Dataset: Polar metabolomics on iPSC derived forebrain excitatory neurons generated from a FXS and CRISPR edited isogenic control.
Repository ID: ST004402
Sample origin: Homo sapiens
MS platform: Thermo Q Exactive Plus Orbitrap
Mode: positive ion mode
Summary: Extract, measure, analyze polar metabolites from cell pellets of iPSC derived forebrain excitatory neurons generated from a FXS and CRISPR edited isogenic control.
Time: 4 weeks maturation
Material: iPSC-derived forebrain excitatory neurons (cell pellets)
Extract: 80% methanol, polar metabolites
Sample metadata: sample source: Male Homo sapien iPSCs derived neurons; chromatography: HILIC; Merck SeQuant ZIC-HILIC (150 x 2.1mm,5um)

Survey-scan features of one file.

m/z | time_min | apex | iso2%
126.111 | 0.46 | 3.0e4 | -
89.060 | 0.46 | 2.7e4 | -
156.113 | 0.46 | 2.7e4 | -
84.056 | 0.49 | 8.1e4 | -
178.116 | 0.49 | 3.8e4 | -
232.119 | 0.49 | 3.4e4 | -
193.122 | 0.49 | 3.1e4 | -
118.099 | 0.49 | 3.0e4 | -
112.059 | 0.49 | 2.5e4 | -
213.094 | 0.51 | 3.1e4 | -
144.077 | 0.54 | 3.3e4 | -
178.086 | 0.54 | 3.1e4 | -
208.023 | 0.56 | 6.5e4 | -
208.170 | 0.56 | 4.5e4 | -
131.060 | 0.56 | 3.5e4 | -
84.064 | 0.56 | 2.8e4 | -
238.144 | 0.56 | 2.8e4 | -
252.159 | 0.56 | 2.6e4 | -
210.124 | 0.58 | 4.5e4 | -
409.271 | 0.58 | 3.6e4 | -
180.150 | 0.58 | 2.8e4 | -
335.196 | 0.61 | 3.7e4 | -
296.051 | 0.61 | 3.1e4 | -
123.081 | 0.61 | 2.6e4 | -
128.090 | 0.63 | 3.1e4 | -
663.453 | 0.66 | 3.0e4 | -
136.112 | 0.66 | 2.7e4 | -
123.075 | 0.66 | 2.4e4 | -
332.185 | 0.68 | 3.2e4 | -
228.007 | 0.68 | 3.0e4 | -
95.086 | 0.71 | 3.9e4 | -
141.983 | 0.71 | 3.6e4 | -
179.081 | 0.71 | 2.9e4 | -
157.988 | 0.71 | 2.8e4 | -
274.910 | 0.73 | 3.3e4 | -
162.066 | 0.73 | 2.3e4 | -
118.091 | 0.76 | 8.9e4 | -
164.071 | 0.76 | 2.8e4 | -
164.930 | 0.76 | 2.6e4 | -
238.180 | 0.78 | 4.3e4 | -
